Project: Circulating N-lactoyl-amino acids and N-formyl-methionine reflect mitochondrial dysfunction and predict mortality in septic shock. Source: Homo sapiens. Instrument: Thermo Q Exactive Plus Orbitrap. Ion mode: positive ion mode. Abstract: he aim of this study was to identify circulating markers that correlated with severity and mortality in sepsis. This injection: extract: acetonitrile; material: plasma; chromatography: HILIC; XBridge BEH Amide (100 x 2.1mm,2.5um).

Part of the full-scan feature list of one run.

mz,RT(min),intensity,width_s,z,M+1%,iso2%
230.102,5.29,1.7e5,5,-,-,-
304.158,5.29,1.2e5,7,-,-,-
208.100,5.29,1.0e5,6,-,-,-
172.097,5.29,9.0e4,11,-,-,-
139.098,5.29,9.0e4,6,-,-,-
243.134,5.29,7.5e4,5,-,-,-
267.109,5.31,1.5e6,5,1,12,-
388.074,5.31,1.1e6,5,1,13,-
120.066,5.31,1.1e6,7,-,-,-
160.097,5.31,8.7e5,7,-,-,-
432.064,5.31,7.8e5,5,-,-,-
329.078,5.31,7.6e5,5,-,-,-
285.119,5.31,7.3e5,5,-,-,-
564.222,5.31,6.8e5,6,-,-,-
520.233,5.31,5.4e5,6,-,-,-
191.018,5.31,5.0e5,6,-,-,-
267.120,5.31,4.5e5,8,-,-,-
307.096,5.31,3.9e5,5,-,-,-
217.068,5.31,3.9e5,5,-,-,-
275.074,5.31,3.1e5,5,-,-,-
227.139,5.31,2.3e5,7,-,-,-
503.279,5.31,2.0e5,6,-,-,-
309.102,5.31,1.6e5,5,-,-,-
194.102,5.31,1.4e5,12,-,-,-
218.059,5.31,1.2e5,5,-,-,-
173.056,5.33,1.2e6,5,-,-,-
215.139,5.33,1.1e6,19,-,-,-
230.186,5.33,9.4e5,8,1,12,-
88.076,5.33,7.0e5,11,-,-,-
74.096,5.33,5.9e5,35,-,-,-
117.066,5.33,5.6e5,5,-,-,-
261.102,5.33,5.4e5,8,1,18,-
93.065,5.33,5.3e5,5,-,-,-
146.081,5.33,4.9e5,14,-,-,-
247.129,5.33,4.6e5,4,-,-,-
277.097,5.33,3.6e5,5,-,-,-
252.143,5.33,3.0e5,7,-,-,-
213.000,5.33,2.9e5,4,-,-,-
231.145,5.33,2.8e5,5,-,-,-
226.155,5.33,2.8e5,8,-,-,-
401.096,5.33,2.2e5,6,-,-,-
147.113,5.33,2.2e5,9,-,-,-
125.071,5.33,1.6e5,39,-,-,-
218.114,5.33,1.5e5,6,-,-,-
189.123,5.33,1.1e5,7,-,-,-
154.086,5.33,1.1e5,23,-,-,-
288.119,5.33,9.7e4,6,-,-,-
101.071,5.33,9.6e4,7,-,-,-
342.191,5.33,9.5e4,8,-,-,-
170.092,5.33,8.4e4,8,-,-,-
326.182,5.33,7.7e4,5,-,-,-
175.119,5.33,7.0e4,8,-,-,-
279.048,5.35,8.8e5,8,-,-,-
160.108,5.35,5.5e5,6,-,-,-
159.077,5.35,2.7e5,6,-,-,-
75.055,5.35,2.3e5,12,-,-,-
117.102,5.35,1.8e5,6,-,-,-
402.098,5.35,9.7e4,5,-,-,-
199.001,5.35,8.7e4,11,-,-,-
76.076,5.35,7.4e4,7,-,-,-
104.992,5.35,7.4e4,8,-,-,-
273.108,5.37,1.2e6,4,-,-,-
289.176,5.37,9.7e5,4,-,-,-
301.176,5.37,5.9e5,4,-,-,-
261.048,5.37,1.8e5,5,-,-,-
181.037,5.39,1.0e6,5,-,-,-
204.042,5.39,7.8e5,5,-,-,-
226.972,5.39,2.8e5,7,-,-,-
78.956,5.39,1.9e5,6,-,-,-
156.042,5.41,1.3e6,15,1,7,-
267.111,5.41,6.0e5,15,-,-,-
179.982,5.41,4.6e5,5,-,-,-
282.903,5.41,3.6e5,9,-,-,-
242.079,5.41,3.1e5,6,-,-,-
268.142,5.41,2.9e5,7,-,-,-
279.111,5.41,2.1e5,15,-,-,-
232.074,5.41,1.9e5,6,-,-,-
138.932,5.41,1.9e5,6,-,-,-
476.744,5.41,1.6e5,5,-,-,-
196.961,5.41,1.5e5,5,-,-,-
246.946,5.41,1.5e5,8,-,-,-
378.786,5.41,1.2e5,6,-,-,-
250.912,5.41,1.1e5,5,-,-,-
256.982,5.43,1.2e6,8,-,-,-
244.947,5.43,8.0e5,9,-,-,-
166.951,5.43,6.7e5,9,-,-,-
176.869,5.43,6.3e5,10,-,-,-
263.003,5.43,5.7e5,8,-,-,-
234.929,5.43,5.7e5,13,-,-,-
668.737,5.43,4.7e5,14,1,35,74
212.956,5.43,4.0e5,11,-,-,-
158.021,5.43,4.0e5,4,-,-,-
195.977,5.43,3.8e5,5,-,-,-
220.941,5.43,3.2e5,9,-,-,-
136.958,5.43,3.0e5,15,-,-,-
632.760,5.43,2.8e5,14,-,-,-
169.961,5.43,2.4e5,12,-,-,-
588.058,5.43,2.3e5,6,-,-,-
526.772,5.43,2.3e5,13,-,-,-
258.981,5.43,1.9e5,6,-,-,-
514.872,5.43,1.9e5,7,-,-,-
114.893,5.43,1.8e5,13,-,-,-
430.794,5.43,1.8e5,15,-,-,-
454.832,5.43,1.8e5,13,-,-,-
430.201,5.43,1.7e5,5,-,-,-
148.940,5.43,1.7e5,5,-,-,-
510.741,5.43,1.6e5,15,-,-,-
534.786,5.43,1.6e5,6,-,-,-
342.925,5.43,1.6e5,7,-,-,-
414.763,5.43,1.3e5,6,-,-,-
123.920,5.43,1.2e5,7,-,-,-
323.024,5.43,1.2e5,5,-,-,-
658.702,5.43,1.2e5,5,-,-,-
191.982,5.43,1.2e5,6,-,-,-
314.845,5.43,1.1e5,6,-,-,-
365.087,5.43,1.1e5,5,-,-,-
474.190,5.43,1.0e5,5,-,-,-
168.949,5.43,1.0e5,5,-,-,-
351.099,5.43,9.3e4,5,-,-,-
370.754,5.43,9.3e4,7,-,-,-
122.925,5.45,9.8e5,14,-,-,-
374.809,5.45,9.5e5,15,-,-,-
414.897,5.45,7.7e5,9,-,-,-
220.901,5.45,5.4e5,12,-,-,-
608.718,5.45,4.3e5,8,-,-,-
512.874,5.45,4.2e5,7,-,-,-
176.883,5.45,4.2e5,14,-,-,-
376.806,5.45,3.8e5,15,-,-,-
136.930,5.45,3.5e5,12,-,-,-
638.739,5.45,3.2e5,6,-,-,-
610.851,5.45,2.9e5,7,-,-,-
806.670,5.45,2.7e5,9,-,-,-
588.751,5.45,2.5e5,6,-,-,-
179.877,5.45,2.1e5,15,-,-,-
735.716,5.45,2.0e5,5,-,-,-
722.726,5.45,1.7e5,5,-,-,-
534.804,5.45,1.6e5,15,-,-,-
222.900,5.45,1.5e5,6,-,-,-
434.829,5.45,1.5e5,14,-,-,-
242.967,5.45,1.4e5,6,-,-,-
650.786,5.45,1.4e5,6,-,-,-
200.068,5.45,1.3e5,6,-,-,-
338.851,5.45,1.2e5,13,-,-,-
728.759,5.45,1.1e5,10,-,-,-
180.871,5.47,1.2e6,16,-,-,-
822.779,5.47,1.1e6,6,-,-,-
862.714,5.47,1.0e6,6,1,26,60
630.823,5.47,9.9e5,7,-,-,-
318.879,5.47,8.9e5,12,-,-,-
584.815,5.47,7.5e5,8,-,-,-
630.781,5.47,7.1e5,14,1,15,47
960.692,5.47,6.8e5,7,-,-,-
214.084,5.47,4.8e5,7,-,-,-
804.671,5.47,4.6e5,7,-,-,-
920.756,5.47,4.4e5,6,-,-,-
618.772,5.47,4.4e5,6,-,-,-
376.825,5.47,4.0e5,14,-,-,-
687.726,5.47,3.7e5,7,1,65,-
785.703,5.47,3.6e5,5,-,-,-
474.803,5.47,3.1e5,8,-,-,-
717.744,5.47,3.1e5,5,-,-,-
737.712,5.47,3.1e5,8,-,-,-
768.714,5.47,3.1e5,12,-,-,-
637.739,5.47,3.0e5,5,-,-,-
706.695,5.47,2.8e5,9,-,-,-
922.755,5.47,2.8e5,6,-,-,-
356.855,5.47,2.7e5,10,-,-,-
416.895,5.47,2.4e5,12,-,-,-
624.749,5.47,2.3e5,8,-,-,-
835.686,5.47,2.2e5,5,-,-,-
610.717,5.47,2.1e5,9,-,-,-
124.923,5.47,2.0e5,13,-,-,-
572.780,5.47,1.9e5,12,-,-,-
902.649,5.47,1.8e5,9,-,-,-
390.859,5.47,1.8e5,12,-,-,-
756.682,5.47,1.8e5,5,-,-,-
808.651,5.47,1.7e5,10,-,-,-
308.850,5.47,1.5e5,8,-,-,-
612.849,5.47,1.4e5,5,-,-,-
121.916,5.47,1.4e5,12,-,-,-
332.691,5.47,1.1e5,8,-,-,-
380.880,5.47,9.8e4,7,-,-,-
276.868,5.47,9.0e4,8,-,-,-
628.803,5.49,1.6e6,12,1,17,58
330.819,5.49,1.4e6,15,-,-,-
532.845,5.49,1.2e6,7,1,10,-
486.837,5.49,1.2e6,10,1,9,43
434.867,5.49,1.1e6,8,1,11,-
472.786,5.49,9.7e5,14,-,-,-
824.778,5.49,7.2e5,6,1,26,31
112.896,5.49,6.0e5,14,-,-,-
388.861,5.49,5.7e5,12,-,-,-
962.686,5.49,5.6e5,6,-,-,-
532.806,5.49,5.2e5,13,-,-,-
428.795,5.49,4.5e5,9,-,-,-
294.880,5.49,4.4e5,13,-,-,-
185.939,5.49,4.3e5,5,-,-,-
274.910,5.49,3.9e5,15,-,-,-
586.812,5.49,3.9e5,9,-,-,-
474.784,5.49,3.8e5,14,-,-,-
716.747,5.49,3.7e5,5,-,-,-
715.748,5.49,3.5e5,5,-,-,-
330.059,5.49,3.4e5,6,-,-,-
766.713,5.49,3.2e5,13,-,-,-
570.762,5.49,3.2e5,15,-,-,-
617.771,5.49,2.7e5,5,-,-,-
670.759,5.49,2.5e5,9,-,-,-
320.877,5.49,2.4e5,12,-,-,-
572.760,5.49,2.3e5,8,-,-,-
416.855,5.49,2.2e5,10,-,-,-
514.833,5.49,2.1e5,6,-,-,-
534.824,5.49,1.9e5,10,-,-,-
708.693,5.49,1.8e5,6,-,-,-
434.849,5.49,1.7e5,12,-,-,-
83.222,5.49,1.7e5,10,-,-,-
757.675,5.49,1.4e5,5,-,-,-
206.946,5.49,1.3e5,9,-,-,-
632.802,5.49,1.3e5,7,-,-,-
355.012,5.49,1.1e5,9,-,-,-
512.738,5.49,9.7e4,6,-,-,-
140.936,5.51,1.6e6,14,-,-,-
207.978,5.51,1.3e6,6,-,-,-
265.035,5.51,6.0e5,5,-,-,-
756.838,5.51,5.6e5,5,-,-,-
194.905,5.51,5.6e5,14,-,-,-
657.852,5.51,4.9e5,5,-,-,-
121.923,5.51,3.8e5,16,-,-,-
432.851,5.51,3.6e5,13,-,-,-
138.933,5.51,3.1e5,12,-,-,-
138.934,5.51,2.7e5,6,-,-,-
758.838,5.51,2.5e5,6,-,-,-
236.903,5.51,2.3e5,9,-,-,-
94.932,5.51,2.1e5,14,-,-,-
695.783,5.51,2.0e5,6,-,-,-
634.784,5.51,1.8e5,12,-,-,-
209.975,5.51,1.6e5,5,-,-,-
84.911,5.51,1.6e5,16,-,-,-
138.883,5.51,8.1e4,8,-,-,-
404.866,5.53,1.5e6,6,-,-,-
660.863,5.53,1.2e6,5,-,-,-
224.943,5.53,1.2e6,6,-,-,-
464.906,5.53,1.1e6,6,-,-,-
557.874,5.53,1.1e6,6,-,-,-
459.898,5.53,1.0e6,6,-,-,-
655.852,5.53,9.7e5,5,-,-,-
319.910,5.53,8.9e5,6,-,-,-
592.921,5.53,7.8e5,5,-,-,-
136.947,5.53,7.6e5,14,-,-,-
589.911,5.53,7.5e5,3,-,-,-
491.934,5.53,6.7e5,3,-,-,-
77.927,5.53,6.1e5,13,-,-,-
559.874,5.53,5.5e5,6,-,-,-
502.843,5.53,5.5e5,6,-,-,-
401.856,5.53,5.4e5,6,-,-,-
366.912,5.53,5.3e5,6,-,-,-
221.933,5.53,4.9e5,5,-,-,-
324.918,5.53,4.7e5,6,-,-,-
698.797,5.53,4.7e5,5,-,-,-
406.864,5.53,4.3e5,6,-,-,-
92.062,5.53,4.3e5,5,-,-,-
136.932,5.53,4.2e5,14,-,-,-
461.896,5.53,4.1e5,5,-,-,-
368.927,5.53,3.7e5,6,-,-,-
660.838,5.53,3.3e5,6,-,-,-
562.863,5.53,3.1e5,6,-,-,-
464.887,5.53,2.8e5,5,-,-,-
420.897,5.53,2.8e5,6,-,-,-
499.833,5.53,2.7e5,6,-,-,-
234.933,5.53,2.7e5,6,-,-,-
303.879,5.53,2.6e5,5,-,-,-
226.941,5.53,2.6e5,5,-,-,-
244.901,5.53,2.6e5,9,-,-,-
109.917,5.53,2.5e5,14,-,-,-
172.973,5.53,2.5e5,5,-,-,-
321.908,5.53,2.4e5,6,-,-,-
662.860,5.53,2.3e5,5,-,-,-
406.846,5.53,2.2e5,5,-,-,-
504.822,5.53,2.1e5,5,-,-,-
79.990,5.53,2.1e5,16,-,-,-
894.749,5.53,2.1e5,5,-,-,-
564.862,5.53,1.7e5,5,-,-,-
170.058,5.53,1.5e5,8,-,-,-
315.879,5.53,1.3e5,9,-,-,-
138.920,5.55,9.7e5,16,-,-,-
410.048,5.55,9.2e5,5,-,-,-
196.060,5.55,8.3e5,5,-,-,-
448.004,5.55,6.0e5,5,-,-,-
306.889,5.55,5.7e5,6,-,-,-
121.028,5.55,4.6e5,3,-,-,-
98.926,5.55,2.6e5,16,-,-,-
600.818,5.55,2.3e5,5,-,-,-
504.841,5.55,2.2e5,5,-,-,-
136.959,5.55,2.0e5,8,-,-,-
176.886,5.55,1.8e5,8,-,-,-
188.935,5.55,1.3e5,6,-,-,-
176.796,5.55,1.1e5,13,-,-,-
307.964,5.57,1.6e6,5,-,-,-
343.981,5.57,1.3e6,6,-,-,-
245.944,5.57,1.2e6,6,-,-,-
501.920,5.57,9.1e5,5,-,-,-
171.030,5.57,7.7e5,5,-,-,-
599.896,5.57,7.3e5,5,-,-,-
308.984,5.57,6.8e5,5,-,-,-
213.005,5.57,6.1e5,5,-,-,-
133.074,5.57,6.0e5,6,-,-,-
405.940,5.57,6.0e5,5,-,-,-
367.150,5.57,4.4e5,5,-,-,-
263.955,5.57,4.2e5,5,-,-,-
343.921,5.57,4.2e5,5,-,-,-
441.958,5.57,3.9e5,6,-,-,-
247.942,5.57,3.5e5,3,-,-,-
345.900,5.57,3.4e5,6,-,-,-
208.986,5.57,3.3e5,5,-,-,-
336.853,5.57,3.2e5,15,-,-,-
443.877,5.57,3.2e5,5,-,-,-
154.020,5.57,2.9e5,3,-,-,-
345.979,5.57,2.7e5,5,-,-,-
210.047,5.57,1.3e5,7,-,-,-
176.935,5.57,1.2e5,9,-,-,-
306.902,5.57,9.9e4,13,-,-,-
412.764,5.59,3.8e5,16,-,-,-
272.977,5.59,2.7e5,7,-,-,-
286.957,5.59,2.4e5,13,-,-,-
136.921,5.59,2.4e5,14,-,-,-
140.918,5.59,1.6e5,15,-,-,-
572.741,5.59,1.6e5,15,-,-,-
351.069,5.61,6.5e5,5,-,-,-
405.079,5.61,6.2e5,3,-,-,-
330.139,5.61,3.4e5,8,-,-,-
474.764,5.61,3.3e5,7,-,-,-
207.145,5.61,1.9e5,6,-,-,-
534.785,5.61,1.7e5,5,-,-,-
478.742,5.61,1.2e5,6,-,-,-
96.934,5.61,8.2e4,6,-,-,-
298.045,5.63,1.6e6,6,-,-,-
208.119,5.63,9.4e5,6,-,-,-
396.022,5.63,4.9e5,5,-,-,-
142.993,5.63,4.8e5,5,-,-,-
316.785,5.63,3.3e5,8,-,-,-
141.998,5.63,3.1e5,5,-,-,-
234.840,5.63,3.0e5,10,-,-,-
414.743,5.63,2.9e5,6,-,-,-
210.122,5.63,2.8e5,3,-,-,-
242.967,5.63,2.6e5,6,-,-,-
158.056,5.63,2.4e5,5,-,-,-
378.786,5.63,2.2e5,7,-,-,-
118.061,5.63,1.7e5,5,-,-,-
338.832,5.63,1.5e5,9,-,-,-
414.762,5.63,1.5e5,5,-,-,-
203.087,5.64,1.4e6,6,-,-,-
379.286,5.64,1.1e6,5,-,-,-
119.925,5.64,1.1e6,6,-,-,-
314.787,5.64,1.0e6,7,-,-,-
232.842,5.64,9.4e5,10,-,-,-
276.832,5.64,8.4e5,8,-,-,-
178.951,5.64,6.7e5,5,-,-,-
376.788,5.64,6.5e5,7,-,-,-
102.091,5.64,6.3e5,6,-,-,-
288.075,5.64,4.9e5,6,-,-,-
326.030,5.64,3.1e5,5,-,-,-
476.744,5.64,2.9e5,6,-,-,-
201.066,5.64,2.4e5,5,-,-,-
370.754,5.64,2.3e5,5,-,-,-
229.118,5.64,2.2e5,6,-,-,-
278.830,5.64,2.1e5,19,-,-,-
638.700,5.64,2.0e5,5,-,-,-
576.700,5.64,1.5e5,5,-,-,-
195.977,5.66,1.4e6,6,-,-,-
246.237,5.66,1.3e6,5,-,-,-
172.166,5.66,1.1e6,5,-,-,-
103.039,5.66,6.1e5,5,-,-,-
111.148,5.66,4.3e5,5,-,-,-
124.087,5.66,2.5e5,9,-,-,-
175.108,5.66,2.1e5,5,-,-,-
116.107,5.66,1.3e5,7,-,-,-
153.066,5.66,1.1e5,10,-,-,-
136.022,5.66,1.1e5,9,-,-,-
81.045,5.66,1.1e5,5,-,-,-
102.055,5.68,1.4e6,6,-,-,-
355.012,5.68,7.5e5,4,-,-,-
74.060,5.68,6.6e5,6,-,-,-
118.086,5.68,3.0e5,8,-,-,-
241.155,5.68,2.3e5,5,-,-,-
99.055,5.68,1.3e5,4,-,-,-
256.300,5.68,1.1e5,10,-,-,-
118.123,5.68,1.1e5,5,-,-,-
390.937,5.72,1.6e6,6,-,-,-
185.098,5.72,1.6e6,6,-,-,-
137.029,5.72,1.4e6,9,-,-,-
125.021,5.72,1.3e6,6,-,-,-
282.071,5.72,1.1e6,5,-,-,-
348.100,5.72,7.5e5,8,-,-,-
291.128,5.72,7.1e5,6,-,-,-
176.041,5.72,6.1e5,13,-,-,-
357.157,5.72,4.3e5,7,-,-,-
246.033,5.72,4.0e5,5,-,-,-
214.056,5.72,3.2e5,29,-,-,-
244.960,5.72,2.7e5,6,-,-,-
212.974,5.72,2.6e5,8,-,-,-
472.940,5.74,1.2e6,7,-,-,-
